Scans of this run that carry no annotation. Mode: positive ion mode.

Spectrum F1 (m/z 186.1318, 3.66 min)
|m/z|height|
|:-:|:-:|
|93.038|7|
|109.103|10|
|115.058|8|
|127.091|8|
|137.049|6|
|145.104|28|
|161.098|6|
|163.116|100|
|169.061|5|
|180.166|7|
|181.126|73|
|186.130|69|

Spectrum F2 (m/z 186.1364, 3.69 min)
|m/z|height|
|:-:|:-:|
|119.971|4|
|121.069|7|
|127.093|27|
|141.125|9|
|143.996|10|
|145.103|23|
|146.106|5|
|163.115|100|
|163.151|4|
|164.119|14|
|165.119|5|
|170.118|6|
|181.124|42|
|181.958|11|

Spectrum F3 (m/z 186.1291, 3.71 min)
|m/z|height|
|:-:|:-:|
|95.014|6|
|102.972|10|
|125.029|5|
|145.104|13|
|146.958|9|
|163.115|100|
|165.109|10|
|180.107|8|
|181.128|60|
|181.953|9|
|186.133|78|

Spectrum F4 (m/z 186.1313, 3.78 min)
|m/z|height|
|:-:|:-:|
|93.041|12|
|97.971|9|
|127.096|10|
|145.103|24|
|158.012|9|
|163.073|11|
|163.114|100|
|170.052|11|
|181.127|32|
|186.133|96|

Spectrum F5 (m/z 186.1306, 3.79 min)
|m/z|height|
|:-:|:-:|
|93.029|9|
|100.057|8|
|107.055|14|
|127.092|9|
|129.076|7|
|146.108|8|
|147.081|5|
|151.116|10|
|157.065|6|
|163.111|77|
|164.116|12|
|165.116|12|
|181.126|50|
|182.128|15|
|186.130|100|

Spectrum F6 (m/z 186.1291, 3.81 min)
|m/z|height|
|:-:|:-:|
|97.030|5|
|117.980|5|
|127.093|6|
|128.094|5|
|143.091|5|
|145.104|7|
|146.107|13|
|153.961|5|
|159.006|5|
|161.101|12|
|163.115|100|
|164.122|7|
|181.124|46|
|182.138|6|
|186.131|92|

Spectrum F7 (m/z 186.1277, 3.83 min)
|m/z|height|
|:-:|:-:|
|79.022|7|
|99.057|7|
|108.051|5|
|141.089|6|
|145.103|6|
|163.116|100|
|164.114|10|
|165.123|15|
|171.867|5|
|179.984|5|
|181.130|48|
|181.949|5|
|182.946|6|
|186.131|81|

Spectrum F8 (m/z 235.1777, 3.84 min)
|m/z|height|
|:-:|:-:|
|86.099|16|
|99.985|18|
|173.089|18|
|235.180|100|

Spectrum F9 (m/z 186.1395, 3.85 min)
|m/z|height|
|:-:|:-:|
|93.035|5|
|107.049|4|
|128.069|5|
|128.103|5|
|145.106|10|
|163.114|100|
|164.115|12|
|181.124|14|
|182.123|6|

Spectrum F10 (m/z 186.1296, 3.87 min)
|m/z|height|
|:-:|:-:|
|96.011|5|
|107.050|7|
|127.096|9|
|145.105|10|
|163.115|100|
|164.116|21|
|181.123|51|
|186.130|84|

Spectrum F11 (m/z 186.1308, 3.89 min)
|m/z|height|
|:-:|:-:|
|127.093|13|
|139.110|5|
|141.086|5|
|145.103|13|
|160.040|7|
|163.114|100|
|181.125|34|
|181.950|5|
|182.129|19|
|186.131|51|

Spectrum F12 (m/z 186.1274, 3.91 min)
|m/z|height|
|:-:|:-:|
|78.007|5|
|79.022|5|
|127.093|21|
|145.108|7|
|146.111|5|
|157.074|5|
|161.101|5|
|163.113|100|
|164.115|10|
|169.109|6|
|181.127|34|

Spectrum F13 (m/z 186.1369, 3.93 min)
|m/z|height|
|:-:|:-:|
|77.009|4|
|99.060|7|
|142.154|6|
|145.105|11|
|158.978|4|
|162.001|4|
|163.115|100|
|164.122|11|
|181.127|35|
|182.133|8|

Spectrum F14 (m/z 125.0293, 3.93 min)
|m/z|height|
|:-:|:-:|
|85.868|21|
|98.057|96|
|125.032|100|

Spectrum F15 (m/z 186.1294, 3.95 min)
|m/z|height|
|:-:|:-:|
|97.038|5|
|99.062|5|
|103.056|6|
|107.052|7|
|121.070|6|
|131.974|5|
|144.832|5|
|145.104|16|
|162.011|6|
|163.115|100|
|164.118|20|
|181.129|27|
|186.130|68|

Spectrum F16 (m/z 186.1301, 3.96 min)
|m/z|height|
|:-:|:-:|
|93.035|3|
|95.014|4|
|127.091|12|
|143.079|5|
|143.957|5|
|145.101|10|
|163.113|68|
|164.113|10|
|165.107|3|
|181.123|19|
|182.101|3|
|183.030|4|
|186.129|100|

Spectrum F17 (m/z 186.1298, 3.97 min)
|m/z|height|
|:-:|:-:|
|127.093|6|
|145.106|12|
|163.114|100|
|167.105|5|
|181.125|19|
|186.130|63|

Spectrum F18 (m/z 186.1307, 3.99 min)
|m/z|height|
|:-:|:-:|
|145.104|6|
|163.114|100|
|164.114|11|
|181.124|31|
|186.130|65|

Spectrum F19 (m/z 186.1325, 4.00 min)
|m/z|height|
|:-:|:-:|
|89.038|5|
|107.055|3|
|125.063|4|
|127.092|12|
|163.113|79|
|164.064|4|
|164.115|7|
|164.933|4|
|165.117|7|
|181.126|31|
|182.130|8|
|186.130|100|

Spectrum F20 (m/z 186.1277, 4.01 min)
|m/z|height|
|:-:|:-:|
|127.089|5|
|145.103|14|
|146.099|8|
|163.115|100|
|164.116|18|
|181.122|34|
|182.126|5|
|186.129|45|

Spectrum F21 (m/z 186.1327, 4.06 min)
|m/z|height|
|:-:|:-:|
|93.035|6|
|107.052|7|
|127.093|6|
|145.106|17|
|163.115|100|
|164.121|5|
|181.126|18|
|186.131|78|

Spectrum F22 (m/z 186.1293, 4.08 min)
|m/z|height|
|:-:|:-:|
|75.023|7|
|97.050|7|
|99.060|7|
|103.056|5|
|127.091|9|
|128.098|8|
|145.102|12|
|163.114|98|
|163.944|6|
|164.120|5|
|168.123|5|
|181.125|40|
|182.126|10|
|186.130|100|

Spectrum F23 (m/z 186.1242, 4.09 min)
|m/z|height|
|:-:|:-:|
|93.040|6|
|121.065|8|
|127.092|9|
|135.082|4|
|142.062|7|
|145.104|16|
|147.034|7|
|161.099|7|
|162.921|6|
|163.114|96|
|164.116|20|
|181.125|100|
|182.129|5|

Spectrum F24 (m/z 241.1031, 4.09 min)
|m/z|height|
|:-:|:-:|
|99.080|18|
|100.122|28|
|106.083|27|
|200.131|5|
|241.102|100|

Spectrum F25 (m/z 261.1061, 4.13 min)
|m/z|height|
|:-:|:-:|
|236.936|17|
|243.052|16|
|245.095|13|
|245.134|25|
|261.110|100|

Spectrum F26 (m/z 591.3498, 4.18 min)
|m/z|height|
|:-:|:-:|
|90.062|10|
|133.080|8|
|155.090|5|
|165.069|7|
|167.072|6|
|175.096|12|
|177.108|9|
|233.136|12|
|245.051|6|
|278.189|100|
|279.125|7|
|279.192|20|
|283.164|8|
|284.100|6|
|365.090|6|
|367.097|6|
|406.907|6|
|545.184|6|

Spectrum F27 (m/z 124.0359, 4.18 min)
|m/z|height|
|:-:|:-:|
|97.064|95|
|106.026|100|
|124.040|89|

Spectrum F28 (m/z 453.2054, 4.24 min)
|m/z|height|
|:-:|:-:|
|139.050|33|
|169.085|35|
|208.069|32|
|211.134|27|
|219.017|33|
|235.087|34|
|281.147|24|
|289.073|28|
|307.121|25|
|321.167|40|
|331.960|36|
|332.998|30|
|353.919|24|
|383.257|29|
|399.267|29|
|413.269|26|
|423.254|32|
|451.263|100|

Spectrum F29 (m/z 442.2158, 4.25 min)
|m/z|height|
|:-:|:-:|
|113.061|85|
|133.087|100|
|157.105|81|
|177.109|27|
|181.074|61|
|228.144|63|
|281.173|56|
|287.061|32|
|314.936|47|
|327.206|54|
|329.159|59|
|336.279|44|
|341.244|75|
|372.113|58|
|377.038|68|
|409.252|63|
|440.248|61|

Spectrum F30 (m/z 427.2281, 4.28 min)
|m/z|height|
|:-:|:-:|
|153.053|93|
|221.146|61|
|239.125|41|
|253.068|48|
|275.069|75|
|295.196|19|
|312.945|28|
|324.258|61|
|343.223|46|
|369.014|70|
|382.125|65|
|407.835|58|
|411.285|30|
|425.246|62|
|425.460|100|

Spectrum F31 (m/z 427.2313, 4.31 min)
|m/z|height|
|:-:|:-:|
|177.053|8|
|177.126|12|
|178.098|8|
|285.068|11|
|309.100|7|
|332.220|5|
|333.212|11|
|350.858|3|
|362.283|8|
|374.227|9|
|385.164|8|
|401.777|4|
|425.220|6|
|427.234|100|

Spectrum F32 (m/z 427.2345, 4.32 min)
|m/z|height|
|:-:|:-:|
|83.083|15|
|125.060|9|
|153.124|11|
|155.143|10|
|173.223|3|
|223.096|9|
|229.157|13|
|269.107|8|
|271.128|7|
|303.159|6|
|311.358|5|
|375.255|9|
|386.223|6|
|387.168|6|
|425.221|19|
|425.259|7|
|427.229|100|

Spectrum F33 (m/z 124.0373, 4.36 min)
|m/z|height|
|:-:|:-:|
|123.748|4|
|124.038|22|
|124.088|100|
|124.195|6|

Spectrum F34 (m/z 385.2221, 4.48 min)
|m/z|height|
|:-:|:-:|
|136.084|20|
|177.053|22|
|183.138|33|
|187.149|33|
|189.114|33|
|193.122|29|
|227.088|19|
|247.130|24|
|274.919|33|
|283.151|19|
|311.172|26|
|338.828|22|
|367.272|37|
|371.227|17|
|383.004|18|
|383.118|21|
|383.162|19|
|385.217|100|

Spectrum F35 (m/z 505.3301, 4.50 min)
|m/z|height|
|:-:|:-:|
|159.078|91|
|180.075|88|
|205.045|68|
|213.071|76|
|218.038|70|
|221.139|62|
|249.091|64|
|287.098|56|
|338.101|68|
|349.162|62|
|377.110|100|
|454.247|56|
|464.110|62|
|471.269|53|
|480.005|61|
|483.080|64|
|490.011|61|
|503.369|62|

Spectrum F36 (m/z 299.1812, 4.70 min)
|m/z|height|
|:-:|:-:|
|116.068|6|
|124.031|6|
|146.102|9|
|205.033|13|
|219.216|9|
|221.225|11|
|240.246|11|
|257.245|28|
|265.145|8|
|267.115|6|
|275.246|12|
|278.155|6|
|283.257|9|
|297.159|11|
|299.181|100|

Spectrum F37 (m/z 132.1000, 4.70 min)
|m/z|height|
|:-:|:-:|
|86.097|17|
|91.902|4|
|122.018|10|
|132.101|100|

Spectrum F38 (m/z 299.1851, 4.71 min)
|m/z|height|
|:-:|:-:|
|97.098|11|
|105.070|13|
|197.124|10|
|240.241|9|
|245.132|8|
|254.251|14|
|257.252|8|
|258.246|12|
|276.244|8|
|299.182|100|

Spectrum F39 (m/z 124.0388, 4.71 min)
|m/z|height|
|:-:|:-:|
|105.979|91|
|120.983|100|

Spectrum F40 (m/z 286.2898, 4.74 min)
|m/z|height|
|:-:|:-:|
|110.048|8|
|140.069|8|
|178.994|5|
|187.020|10|
|219.033|7|
|237.008|5|
|240.232|100|
|241.235|21|
|245.076|10|
|251.168|10|
|254.090|9|
|269.104|5|
|271.068|6|
|275.835|6|

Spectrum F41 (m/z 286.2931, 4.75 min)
|m/z|height|
|:-:|:-:|
|149.121|8|
|183.169|8|
|240.229|100|
|241.229|20|
|269.162|9|
|286.295|29|

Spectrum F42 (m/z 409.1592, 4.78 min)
|m/z|height|
|:-:|:-:|
|107.966|66|
|151.114|59|
|195.095|100|
|298.080|27|
|299.920|28|
|314.157|72|
|327.078|72|
|345.076|56|
|349.095|50|
|351.044|72|
|367.107|86|
|398.038|63|
|399.292|28|
|407.204|75|
|407.250|55|

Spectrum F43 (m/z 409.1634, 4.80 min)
|m/z|height|
|:-:|:-:|
|169.080|14|
|192.015|10|
|236.929|10|
|258.046|6|
|326.139|15|
|327.042|12|
|352.195|22|
|386.943|5|
|393.226|14|
|393.268|6|
|407.179|14|
|407.235|15|
|409.165|100|

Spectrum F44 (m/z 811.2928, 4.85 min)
|m/z|height|
|:-:|:-:|
|175.084|7|
|290.078|15|
|295.160|7|
|310.744|9|
|371.136|8|
|409.169|17|
|410.158|14|
|425.136|100|
|426.135|40|
|427.142|14|
|483.058|9|
|599.193|7|
|615.053|10|
|639.166|9|
|705.012|12|
|793.492|7|
|794.026|9|
|808.095|7|

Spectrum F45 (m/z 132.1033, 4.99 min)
|m/z|height|
|:-:|:-:|
|86.092|28|
|132.103|100|

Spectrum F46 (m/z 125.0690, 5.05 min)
|m/z|height|
|:-:|:-:|
|124.039|57|
|124.087|100|
|125.030|26|
|125.072|40|
|125.101|20|

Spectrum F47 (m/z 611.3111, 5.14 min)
|m/z|height|
|:-:|:-:|
|84.057|10|
|107.084|7|
|213.110|8|
|227.131|11|
|253.198|10|
|307.116|9|
|315.201|7|
|397.031|7|
|409.178|7|
|423.196|8|
|424.227|6|
|452.274|6|
|456.240|6|
|532.024|6|
|587.861|7|
|608.226|7|
|609.296|7|
|611.303|100|

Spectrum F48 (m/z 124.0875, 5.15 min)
|m/z|height|
|:-:|:-:|
|123.088|11|
|124.034|43|
|124.087|100|
|124.199|10|

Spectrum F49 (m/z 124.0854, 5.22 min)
|m/z|height|
|:-:|:-:|
|113.966|13|
|124.087|100|

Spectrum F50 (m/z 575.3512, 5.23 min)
|m/z|height|
|:-:|:-:|
|125.096|29|
|153.090|15|
|166.097|15|
|189.112|47|
|190.115|22|
|227.126|100|
|228.128|20|
|241.156|18|
|245.134|51|
|370.217|14|
|387.239|19|
|399.232|20|
|415.236|24|
|416.244|15|
|539.308|23|
|540.307|17|
|557.333|43|
|575.352|16|

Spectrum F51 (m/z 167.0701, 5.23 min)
|m/z|height|
|:-:|:-:|
|95.045|4|
|124.089|10|
|125.992|17|
|149.066|15|
|162.001|12|
|167.068|100|

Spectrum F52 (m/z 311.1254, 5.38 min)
|m/z|height|
|:-:|:-:|
|142.940|13|
|243.113|7|
|268.259|10|
|271.109|5|
|292.199|6|
|311.128|100|

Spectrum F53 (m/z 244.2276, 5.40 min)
|m/z|height|
|:-:|:-:|
|154.069|12|
|244.225|100|

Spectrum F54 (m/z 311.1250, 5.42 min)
|m/z|height|
|:-:|:-:|
|97.106|14|
|142.940|35|
|159.115|15|
|163.114|12|
|167.106|10|
|179.032|8|
|190.965|13|
|205.079|12|
|207.179|18|
|212.116|10|
|237.101|14|
|265.177|14|
|311.124|100|

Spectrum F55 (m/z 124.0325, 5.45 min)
|m/z|height|
|:-:|:-:|
|123.082|17|
|124.038|59|
|124.087|100|

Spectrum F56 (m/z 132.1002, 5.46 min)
|m/z|height|
|:-:|:-:|
|86.093|15|
|114.059|16|
|115.016|8|
|132.103|100|

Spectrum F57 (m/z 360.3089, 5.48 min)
|m/z|height|
|:-:|:-:|
|126.097|36|
|132.098|41|
|157.084|29|
|172.946|53|
|201.142|25|
|207.134|24|
|211.085|27|
|217.144|33|
|218.143|46|
|234.931|24|
|255.229|100|
|305.251|18|
|339.856|26|
|340.012|38|
|342.264|14|
|343.239|30|
|349.331|28|
|356.735|16|

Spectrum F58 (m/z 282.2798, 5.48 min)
|m/z|height|
|:-:|:-:|
|184.212|28|
|188.098|57|
|191.195|34|
|195.027|32|
|204.981|53|
|252.266|29|
|264.273|100|
|267.209|46|

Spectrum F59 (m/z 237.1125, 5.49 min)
|m/z|height|
|:-:|:-:|
|86.094|12|
|101.060|19|
|107.102|12|
|119.050|100|
|120.055|30|
|219.203|15|
|237.116|94|

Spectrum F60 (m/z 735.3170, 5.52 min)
|m/z|height|
|:-:|:-:|
|165.091|4|
|177.108|6|
|246.151|5|
|256.228|6|
|300.298|10|
|337.140|4|
|342.923|4|
|379.151|100|
|380.152|24|
|381.249|8|
|388.196|4|
|403.295|5|
|439.277|7|
|451.265|4|
|456.213|5|
|729.414|4|
|732.398|5|
|733.391|6|

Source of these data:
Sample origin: Homo sapiens
Acquired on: maXis
Preparation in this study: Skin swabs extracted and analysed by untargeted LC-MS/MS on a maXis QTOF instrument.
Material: skin swab
Clinical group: healthy
Dataset: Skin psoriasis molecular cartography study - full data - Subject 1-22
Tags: Skin, Psoriasis
